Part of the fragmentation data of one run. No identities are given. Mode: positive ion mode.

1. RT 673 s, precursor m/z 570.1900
521.0414:100 477.2956:49 373.0533:29 478.4181:22 553.3777:12 371.1267:11 339.2939:10 476.2504:10 338.2741:9 340.3269:9 372.0966:7 431.3885:6 551.4471:5 519.6595:5 552.3473:4

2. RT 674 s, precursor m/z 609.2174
591.3469:100 592.4068:31 549.2296:18 590.4993:18 573.3273:10 577.4838:7 524.1608:7 495.2891:7 563.4852:6 391.3438:5 547.9575:5 551.2688:5 421.2279:5 479.1639:5 520.5602:5 600.5536:4 565.2897:4 407.2130:4

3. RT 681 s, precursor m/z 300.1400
283.0775:100 282.0952:93 265.2404:37 264.2246:19 212.1707:18 255.2395:17 266.0718:16 253.3170:15 268.2301:14 219.1133:12 195.1776:12 179.2293:11 168.0637:10 160.9642:10 239.9993:10 258.1488:9 151.1079:9 192.1659:8

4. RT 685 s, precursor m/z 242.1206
224.1521:100 182.0373:65 199.8850:34 225.0673:26 183.0168:26 128.0588:21 168.9611:18 197.1079:15 137.9946:14 110.9723:11 123.1028:10 180.1045:8 126.0326:8 168.0577:7 205.0743:7 184.1371:7 140.0753:6 169.9731:6

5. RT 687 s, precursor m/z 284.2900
266.1502:100 267.1133:37 225.0628:18 172.1324:15 223.9925:13 102.0397:12 248.1571:12 226.1724:10 199.9648:10 88.0714:9 223.0934:9 125.1373:8 231.0960:8 228.2541:8 242.2217:8 186.0919:7 229.1935:6 187.0649:6

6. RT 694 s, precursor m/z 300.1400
282.0800:100 283.2625:95 240.1666:48 168.0939:26 153.0161:24 270.2315:24 211.0641:20 139.0293:17 268.2820:16 256.2988:14 203.0392:11 219.2050:10 98.0724:10 158.9693:8 200.1191:8 106.1206:8 214.9361:5 226.1938:5

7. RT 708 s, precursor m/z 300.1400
283.2379:100 282.3522:54 188.0739:17 245.8791:17 211.1869:13 265.1974:10 207.1590:10 259.7195:10 167.1077:10 246.9335:9 224.8716:8 202.0220:8 215.1707:6 268.2764:6 114.0260:6 135.9740:5 281.2020:5 212.1926:5

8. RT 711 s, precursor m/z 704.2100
669.0750:100 447.0928:96 431.0471:70 446.1644:40 445.1708:40 373.0741:33 429.1169:32 370.9298:31 357.1055:31 372.1241:29 430.1890:25 668.1195:22 355.0175:20 223.1256:15 299.0433:13 653.1455:13 686.6219:12 315.1772:12

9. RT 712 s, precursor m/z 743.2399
725.5403:100 724.6078:84 685.3455:65 657.8159:57 184.0052:51 622.3561:47 645.4550:41 658.8378:37 581.5394:30 648.0049:28 707.5020:27 617.9734:24 572.7139:23 708.3986:23 385.3184:23 369.1505:22 683.3004:20 644.5336:18

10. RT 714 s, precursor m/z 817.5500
576.2532:100 632.2483:92 688.4113:11 219.1427:10

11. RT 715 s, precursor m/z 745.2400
727.5496:100 726.7293:65 685.3803:63 583.5458:52 660.4059:47 686.5352:44 710.6337:42 657.5992:39 625.3502:39 687.4101:37 269.0447:35 184.0520:30 671.1313:27 309.1142:27 608.4866:25 475.1099:23 185.0770:23 439.3459:23

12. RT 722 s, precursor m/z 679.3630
661.5081:100 662.3832:85 660.8434:34 619.4276:29 621.3187:24 623.3465:18 593.9455:16 565.5242:13 520.4802:11 670.6470:11 633.6311:10 519.3140:10 602.5123:10 616.4215:9 643.7024:9 594.8082:8 647.4960:8 323.4030:8

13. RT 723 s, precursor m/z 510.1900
461.0636:100 237.0267:18 238.9912:17 460.2373:6 238.0270:6

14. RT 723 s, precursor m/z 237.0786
219.1479:100 201.1722:25 103.9047:24 148.9961:10 158.9984:10 124.9342:8 123.0062:7 204.8508:6 220.1883:6 109.0213:5 224.1010:5 177.1691:5

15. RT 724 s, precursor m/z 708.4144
621.2903:100 690.3740:37 623.2896:31 691.4392:25 184.0851:16 622.5114:15 650.4404:13 572.2179:11 648.3783:10 534.3600:8 677.0582:7 645.4126:7 663.8102:6 603.3257:6 627.4760:5 673.5982:5 672.2960:5 536.6066:5

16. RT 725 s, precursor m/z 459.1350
237.0796:100 163.0607:18 221.0846:11 355.0705:11 281.0515:6 149.0450:5

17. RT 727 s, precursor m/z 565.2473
509.0810:100 335.1535:21 271.1178:11 279.0785:7 453.0283:7 547.4734:4

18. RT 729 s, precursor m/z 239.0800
221.1556:100 203.0475:37 181.0919:20 177.0506:14 179.0923:11 142.9849:11 222.0370:10 193.1316:8 155.1511:7 116.0730:6 166.0770:6 194.8853:5 157.0873:5 168.1772:4 89.0523:4

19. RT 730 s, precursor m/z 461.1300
237.0796:100 239.0762:81 238.0802:32 163.0606:24 357.0677:17 221.0846:11 165.0571:9 223.0813:8 283.0492:6 149.0447:6 287.0078:4

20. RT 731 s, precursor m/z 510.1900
461.0959:100 237.0568:18 239.0627:14 460.1879:6 238.0235:6

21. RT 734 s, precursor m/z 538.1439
104.1069:100 184.0736:17 125.0001:4

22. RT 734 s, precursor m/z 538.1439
520.9130:100 519.4244:12 503.2446:4

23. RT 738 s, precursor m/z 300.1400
283.2127:100 282.1394:64 244.2620:37 240.0517:36 212.0383:26 168.1216:16 105.9781:15 178.1141:13 257.1965:12 114.0349:11 254.1088:8 182.1805:8 152.1701:7 215.1244:7 219.0292:7 113.0363:6 258.2522:6 237.0759:6

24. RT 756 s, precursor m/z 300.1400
283.2121:100 240.0590:50 212.2568:34 264.2274:23 215.0841:15 130.1023:12 126.1259:12 268.1376:10 245.1746:9 154.1253:9 208.1764:8 242.1096:8 140.1022:6 255.1121:6 214.1355:6 237.9998:5 168.0604:5 167.0228:4

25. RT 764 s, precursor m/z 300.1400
283.2354:100 282.2035:71 240.3041:21 272.2346:13 290.9371:12 144.9843:10 255.8901:10 200.0227:8 241.0250:7 226.2686:7 168.0267:7 258.9210:6 147.0394:6 232.2734:5 106.0312:5 123.1166:4

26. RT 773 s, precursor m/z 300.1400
283.1673:100 282.2099:85 194.0007:57 265.1846:31 242.1276:29 244.8399:23 167.1152:21 240.0279:15 257.7663:14 284.2515:14 207.2052:12 276.9792:11 246.2158:8 210.9236:7 186.9846:6 241.0076:6 143.0112:6 170.0748:6

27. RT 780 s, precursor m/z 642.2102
355.0703:100 237.0796:33 281.0515:25 285.0101:24 223.0651:16 341.0170:16 299.0606:11 359.0310:9 266.9994:7 149.0454:7 194.8908:6 429.0877:5 276.9766:5 241.1033:5 572.0193:5 371.0875:4 99.0998:4 365.1217:4

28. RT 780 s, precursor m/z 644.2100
594.9377:100 357.0998:38 373.0836:27 447.0590:23 609.1846:18 355.1100:17 371.0898:14 356.0174:14 372.1204:12 223.0446:9 445.0980:8 579.0500:6 446.1234:4

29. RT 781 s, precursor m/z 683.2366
598.1699:100 665.5931:66 666.5651:57 625.3889:56 627.3466:49 585.3091:44 674.6939:34 364.1446:33 621.8305:28 369.3114:28 664.4851:25 357.2692:24 651.3887:23 623.4843:22 311.2803:21 645.4006:21 340.1615:21 564.8762:20

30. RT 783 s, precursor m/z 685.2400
668.4016:100 667.3419:48 627.1675:33 459.3964:20 570.5191:14 597.5285:13 229.0343:13 385.0641:13 372.2608:13 670.3602:12 625.4805:11 549.1248:11 527.0318:10 600.1124:10 487.3570:10 320.8393:10 631.4370:10 265.0933:10

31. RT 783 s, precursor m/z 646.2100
597.0851:100 373.0537:39 357.0770:28 374.1321:23 596.1772:19 375.1506:19 611.1027:18 372.0589:14 359.0708:14 628.4349:13 354.9844:13 447.2026:12 629.4434:12 358.0395:11 449.1479:11 225.1588:11 448.2061:11 356.0323:7

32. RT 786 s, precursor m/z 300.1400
283.2326:100 282.3375:35 264.1880:22 257.9030:16 225.2584:12 219.1655:10 240.1847:10 172.1451:10 237.1204:9 241.0416:8 195.1329:7 212.1598:6 221.0972:5 124.0858:5 283.9586:4

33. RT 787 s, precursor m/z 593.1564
584.9142:100 575.4610:96 355.1109:71 574.4576:41 371.1768:24 533.5834:21 532.8021:21 557.3676:18 576.3758:17 508.1107:16 561.5810:14 435.4003:11 459.0420:10 534.6990:9 517.5679:9 489.0635:8 535.3705:8 317.6726:8

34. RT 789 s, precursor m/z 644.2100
595.0924:100 357.1424:39 373.1121:38 371.0807:26 355.1501:24 609.1960:16 356.1388:16 447.1749:14 627.4346:12 594.0335:11 446.2702:10 459.3458:7 593.3239:6 559.0239:6 372.1581:5 445.2545:5 579.1551:5

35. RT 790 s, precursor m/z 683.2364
665.4818:100 625.3833:95 674.2707:67 623.4668:66 598.0399:51 664.7518:45 357.1760:44 675.5959:41 624.7474:38 371.0510:37 666.4750:36 419.7187:35 599.0374:29 553.1937:28 539.1928:26 627.3892:25 453.2469:23 559.4855:23

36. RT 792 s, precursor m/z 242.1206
224.1773:100 225.0667:98 182.0726:74 200.0658:35 183.1817:34 223.1953:34 123.1197:17 168.0674:12 201.0934:12 154.1078:12 165.1107:12 163.0273:10 145.0213:10 81.0767:10 121.0774:9 164.0980:8 127.0548:8 106.0197:8

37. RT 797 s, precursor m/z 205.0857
205.0863:100 183.1080:4

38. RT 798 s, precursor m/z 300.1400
283.1914:100 282.1821:47 258.1722:16 241.0799:11 259.2916:11 242.0476:11 125.1264:9 240.0546:9 199.0111:8 139.0913:7 220.0482:6 114.1423:6 106.1367:6 165.0266:6 97.1179:4

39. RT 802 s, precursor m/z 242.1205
224.1167:100 182.0754:94 225.0896:72 183.0491:55 205.1195:33 80.9489:31 206.1185:31 199.9528:27 199.0714:21 170.0300:16 95.0427:14 195.9661:14 197.0192:12 214.2076:10 164.0112:10 212.1894:10 106.0282:10 121.0000:9

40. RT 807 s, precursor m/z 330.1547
207.0677:100 313.2509:30 268.2014:19 186.1119:16 269.3337:13 312.2528:12 258.2097:7 272.2248:7 256.2785:6 145.1778:6 245.0695:6 107.9346:5 167.0499:4 169.1262:4

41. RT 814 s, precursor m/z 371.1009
285.0099:100 355.0703:89 266.9992:54 281.0515:9 299.0621:7 149.0452:6 268.9791:4 339.0388:4

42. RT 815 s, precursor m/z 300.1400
283.2658:100 282.2644:38 257.9531:17 264.1854:15 238.1482:11 240.0683:11 170.1168:8 225.8548:7 143.0550:6 99.0589:6 168.0115:6 268.1129:5

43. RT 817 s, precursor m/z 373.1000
357.0679:100 287.0072:91 268.9961:45 285.0104:16 286.0102:14 266.9990:12 283.0487:9 301.0605:6 267.9984:6 149.0445:4

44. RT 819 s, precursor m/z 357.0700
357.0677:100 287.0068:51 268.9960:26 286.0101:20 285.0098:16 267.9994:9 266.9992:8

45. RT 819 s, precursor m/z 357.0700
269.0113:100 287.0283:26 267.1386:26 268.0363:17 341.1400:11 286.2548:11 285.0521:11 271.1586:9 339.3732:8 270.0114:6 282.7323:6 340.2772:4

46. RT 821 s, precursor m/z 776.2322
355.0703:100 341.0173:37 281.0515:32 359.0296:29 285.0101:27 299.0623:23 184.0732:20 223.0641:20 149.0449:17 429.0894:14 267.0002:12 225.0439:7 415.0381:7 371.1003:5

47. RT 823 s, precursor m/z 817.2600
282.9511:100 557.3923:34 535.4169:34 575.3760:7

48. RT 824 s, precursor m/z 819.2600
283.0228:100 283.9919:28 559.5538:27 558.4296:23 537.5310:20 536.5098:20 801.4485:18 557.5370:11 576.4692:8 365.2215:7 577.5076:6 787.6384:6 592.4834:5 535.4854:5 760.4724:5 588.4119:5 657.9263:5 578.4765:5

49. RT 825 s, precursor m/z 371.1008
285.0100:100 355.0705:54 266.9993:49 281.0518:12 299.0619:8 149.0447:4

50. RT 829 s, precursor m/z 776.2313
355.0700:100 184.0732:82 439.2848:36 341.0177:28 281.0520:28 359.0290:22 285.0099:21 299.0602:18 149.0452:17 223.0639:17 266.9984:12 429.0869:10 512.2885:7 100.8586:5 288.9980:5 395.0900:5 572.2023:5 135.0614:5

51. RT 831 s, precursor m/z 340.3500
323.2795:100 305.2555:45 322.2904:12 304.2558:8

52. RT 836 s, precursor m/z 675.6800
184.0734:100 185.0770:30 186.0778:13

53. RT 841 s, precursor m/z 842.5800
824.3679:100 757.1479:31 695.5809:29 782.7514:28 762.2819:27 806.0714:26 784.5091:23 758.1660:22 783.5539:18 796.6256:16 364.2604:14 697.5645:14 722.4268:12 795.4814:12 668.5165:12 806.9598:12 705.9099:12 800.2543:12

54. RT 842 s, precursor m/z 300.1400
283.1689:100 282.2026:68 240.1293:59 168.1652:41 167.0131:22 264.2699:20 238.7553:16 212.1017:16 265.7028:14 169.0448:14 181.1772:14 218.0758:14 111.0214:12 185.9988:11 224.1094:11 116.9521:11 269.2658:10 185.0443:10

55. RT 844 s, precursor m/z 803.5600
219.1133:100 220.1207:74 786.4366:28 221.1186:20 785.7513:13 730.3494:8 203.0400:6 204.1216:5 784.5933:4

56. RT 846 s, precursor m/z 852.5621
834.6312:100 765.5187:73 793.5024:47 806.4337:46 767.4392:43 792.5567:37 692.1558:35 835.5228:32 817.5362:28 603.6720:28 552.6021:26 752.4861:26 776.5627:24 416.0923:24 578.4483:21 725.6722:21 768.3068:20 699.3946:18

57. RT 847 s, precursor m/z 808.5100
808.5153:100 370.1742:50 589.3450:38 371.1773:35 152.0070:22 588.3420:15 219.1747:14 241.1568:12 590.3483:9 242.1601:6 220.1781:6 372.1798:5

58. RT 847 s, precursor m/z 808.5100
589.3551:100 370.1853:53 588.4184:49 371.1700:38 590.3054:20 241.1367:9 372.1537:5 242.1431:5

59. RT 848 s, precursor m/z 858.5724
640.3125:100 840.5660:64 422.0768:46 822.5336:29 800.6538:25 773.6358:20 798.6034:18 604.2543:16 841.4827:14 670.3516:13 622.3264:13 673.3791:11 801.6960:10 743.8127:10 641.4480:10 799.6270:9 754.2457:9 772.9053:9

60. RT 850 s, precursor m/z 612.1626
355.0701:100 223.0638:70 281.0513:70 299.0619:52 225.0428:19 285.0099:9 297.0826:8 207.0327:6 266.9992:5

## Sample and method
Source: Homo sapiens
MS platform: LTQ Velos ETD
Sample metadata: clinical group: undiagnosed disease network participant (proband or relative); material: blood plasma; method: LC-MS/MS lipidomics positive mode
Data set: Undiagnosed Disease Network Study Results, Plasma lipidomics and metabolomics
